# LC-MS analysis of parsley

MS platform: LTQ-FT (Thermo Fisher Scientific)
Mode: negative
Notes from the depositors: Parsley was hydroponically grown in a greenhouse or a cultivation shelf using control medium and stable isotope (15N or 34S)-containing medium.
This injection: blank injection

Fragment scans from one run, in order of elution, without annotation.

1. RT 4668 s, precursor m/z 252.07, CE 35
Product m/z & height \\
252.17 & 1.000 \\
234.15 & 0.195 \\
235.99 & 0.193 \\
130.00 & 0.083 \\
137.76 & 0.078 \\
215.69 & 0.072 \\
180.33 & 0.067 \\
192.34 & 0.057 \\
210.19 & 0.051 \\
181.14 & 0.049 \\

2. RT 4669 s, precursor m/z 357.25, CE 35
Product m/z & height \\
339.28 & 1.000 \\
323.33 & 0.121 \\
341.33 & 0.091 \\
285.26 & 0.077 \\
311.10 & 0.052 \\
229.09 & 0.034 \\
321.40 & 0.033 \\

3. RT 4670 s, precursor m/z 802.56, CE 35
Product m/z & height \\
742.54 & 1.000 \\
784.38 & 0.146 \\
756.68 & 0.067 \\
735.30 & 0.056 \\
773.32 & 0.049 \\
394.46 & 0.039 \\
787.59 & 0.032 \\

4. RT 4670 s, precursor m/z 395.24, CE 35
Product m/z & height \\
331.09 & 1.000 \\
376.88 & 0.146 \\
227.50 & 0.036 \\
327.16 & 0.034 \\
351.29 & 0.032 \\

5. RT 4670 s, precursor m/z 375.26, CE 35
Product m/z & height \\
357.25 & 1.000 \\
339.36 & 0.183 \\
341.17 & 0.131 \\
331.19 & 0.096 \\
329.17 & 0.095 \\
343.31 & 0.087 \\
332.93 & 0.063 \\
348.34 & 0.063 \\
358.94 & 0.055 \\
346.81 & 0.053 \\

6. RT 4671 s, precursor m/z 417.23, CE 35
Product m/z & height \\
399.46 & 1.000 \\
371.17 & 0.909 \\
373.39 & 0.323 \\
277.64 & 0.244 \\
169.08 & 0.237 \\
334.96 & 0.215 \\
316.92 & 0.205 \\
353.24 & 0.203 \\
337.16 & 0.175 \\
398.48 & 0.158 \\

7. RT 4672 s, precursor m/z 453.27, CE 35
Product m/z & height \\
407.34 & 1.000 \\
435.09 & 0.051 \\

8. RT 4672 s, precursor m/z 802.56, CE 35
Product m/z & height \\
742.57 & 1.000 \\
784.77 & 0.087 \\
458.23 & 0.085 \\
533.31 & 0.065 \\
279.27 & 0.060 \\
517.41 & 0.050 \\
756.02 & 0.046 \\
706.24 & 0.041 \\
456.67 & 0.038 \\

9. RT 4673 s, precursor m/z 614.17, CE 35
Product m/z & height \\
568.29 & 1.000 \\
595.43 & 0.699 \\
596.31 & 0.692 \\
570.25 & 0.643 \\
204.29 & 0.582 \\
567.50 & 0.488 \\
576.54 & 0.475 \\
597.04 & 0.431 \\
609.38 & 0.427 \\
577.33 & 0.382 \\

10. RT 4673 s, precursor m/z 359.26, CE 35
Product m/z & height \\
341.44 & 1.000 \\
340.82 & 0.090 \\
343.38 & 0.088 \\
325.25 & 0.036 \\

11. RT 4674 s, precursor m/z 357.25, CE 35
Product m/z & height \\
339.24 & 1.000 \\
341.40 & 0.134 \\
323.35 & 0.078 \\
299.24 & 0.064 \\
311.25 & 0.060 \\
313.43 & 0.057 \\
271.36 & 0.056 \\
285.15 & 0.050 \\

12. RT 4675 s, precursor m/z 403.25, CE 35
Product m/z & height \\
359.34 & 1.000 \\
341.41 & 0.281 \\
387.20 & 0.158 \\
358.68 & 0.048 \\

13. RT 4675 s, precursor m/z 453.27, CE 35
Product m/z & height \\
407.34 & 1.000 \\
434.96 & 0.069 \\

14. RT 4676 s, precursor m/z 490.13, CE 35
Product m/z & height \\
454.28 & 1.000 \\
443.62 & 0.044 \\

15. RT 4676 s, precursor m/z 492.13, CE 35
Product m/z & height \\
456.31 & 1.000 \\
454.35 & 0.468 \\
455.29 & 0.263 \\
445.34 & 0.165 \\
474.09 & 0.078 \\
446.28 & 0.032 \\

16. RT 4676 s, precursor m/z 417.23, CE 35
Product m/z & height \\
399.14 & 1.000 \\
373.46 & 0.962 \\
371.28 & 0.772 \\
353.44 & 0.527 \\
315.48 & 0.340 \\
269.25 & 0.184 \\
400.22 & 0.173 \\
332.87 & 0.172 \\
388.61 & 0.170 \\
381.52 & 0.157 \\

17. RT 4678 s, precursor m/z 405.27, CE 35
Product m/z & height \\
359.23 & 1.000 \\
341.36 & 0.245 \\
387.27 & 0.101 \\

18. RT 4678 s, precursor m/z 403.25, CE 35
Product m/z & height \\
357.21 & 1.000 \\
339.27 & 0.808 \\
385.17 & 0.224 \\
387.53 & 0.129 \\
395.47 & 0.032 \\

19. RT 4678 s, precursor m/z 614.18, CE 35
Product m/z & height \\
595.42 & 1.000 \\
580.85 & 0.899 \\
557.33 & 0.876 \\
596.27 & 0.650 \\
523.38 & 0.588 \\
571.52 & 0.570 \\
224.21 & 0.483 \\
568.33 & 0.303 \\
578.62 & 0.234 \\
537.69 & 0.221 \\

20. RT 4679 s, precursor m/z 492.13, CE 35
Product m/z & height \\
456.37 & 1.000 \\
454.23 & 0.486 \\
455.40 & 0.241 \\
445.30 & 0.145 \\
416.09 & 0.071 \\
473.56 & 0.063 \\
446.49 & 0.054 \\

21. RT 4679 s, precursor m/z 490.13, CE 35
Product m/z & height \\
454.18 & 1.000 \\
471.53 & 0.036 \\
444.20 & 0.034 \\

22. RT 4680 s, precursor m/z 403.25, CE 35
Product m/z & height \\
357.13 & 1.000 \\
339.31 & 0.514 \\
385.35 & 0.128 \\
387.21 & 0.121 \\
388.91 & 0.039 \\
288.91 & 0.034 \\
247.10 & 0.032 \\
383.02 & 0.031 \\
367.37 & 0.031 \\

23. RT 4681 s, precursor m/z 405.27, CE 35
Product m/z & height \\
389.45 & 1.000 \\
343.38 & 0.331 \\
361.22 & 0.166 \\
310.99 & 0.084 \\

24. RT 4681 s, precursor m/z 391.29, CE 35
Product m/z & height \\
345.19 & 1.000 \\
373.35 & 0.379 \\
327.50 & 0.329 \\
363.50 & 0.048 \\
355.48 & 0.046 \\
249.33 & 0.045 \\
349.77 & 0.044 \\
354.79 & 0.041 \\
289.15 & 0.040 \\
375.27 & 0.038 \\

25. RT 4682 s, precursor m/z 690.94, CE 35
Product m/z & height \\
673.24 & 1.000 \\
674.69 & 0.968 \\
644.57 & 0.927 \\
626.79 & 0.834 \\
608.02 & 0.783 \\
460.25 & 0.613 \\
681.01 & 0.548 \\
654.65 & 0.514 \\
547.50 & 0.483 \\
682.00 & 0.440 \\

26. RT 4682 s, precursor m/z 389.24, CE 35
Product m/z & height \\
371.29 & 1.000 \\
372.19 & 0.239 \\
373.28 & 0.181 \\
289.30 & 0.133 \\
343.27 & 0.124 \\
275.17 & 0.107 \\
261.25 & 0.101 \\
303.17 & 0.081 \\
247.16 & 0.056 \\
325.44 & 0.053 \\

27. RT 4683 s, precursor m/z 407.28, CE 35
Product m/z & height \\
389.34 & 1.000 \\
343.28 & 0.271 \\
361.19 & 0.220 \\
310.97 & 0.091 \\
329.40 & 0.053 \\

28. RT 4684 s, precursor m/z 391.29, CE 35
Product m/z & height \\
345.30 & 1.000 \\
373.26 & 0.166 \\
327.39 & 0.118 \\
337.42 & 0.108 \\
355.10 & 0.062 \\
299.15 & 0.042 \\

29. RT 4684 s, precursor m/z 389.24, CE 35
Product m/z & height \\
371.29 & 1.000 \\
373.42 & 0.170 \\
275.34 & 0.109 \\
372.28 & 0.108 \\
343.29 & 0.107 \\
261.25 & 0.080 \\
303.40 & 0.075 \\
344.86 & 0.039 \\
173.13 & 0.032 \\
289.34 & 0.031 \\

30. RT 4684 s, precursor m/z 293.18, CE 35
Product m/z & height \\
193.14 & 1.000 \\
249.23 & 0.743 \\
274.92 & 0.101 \\
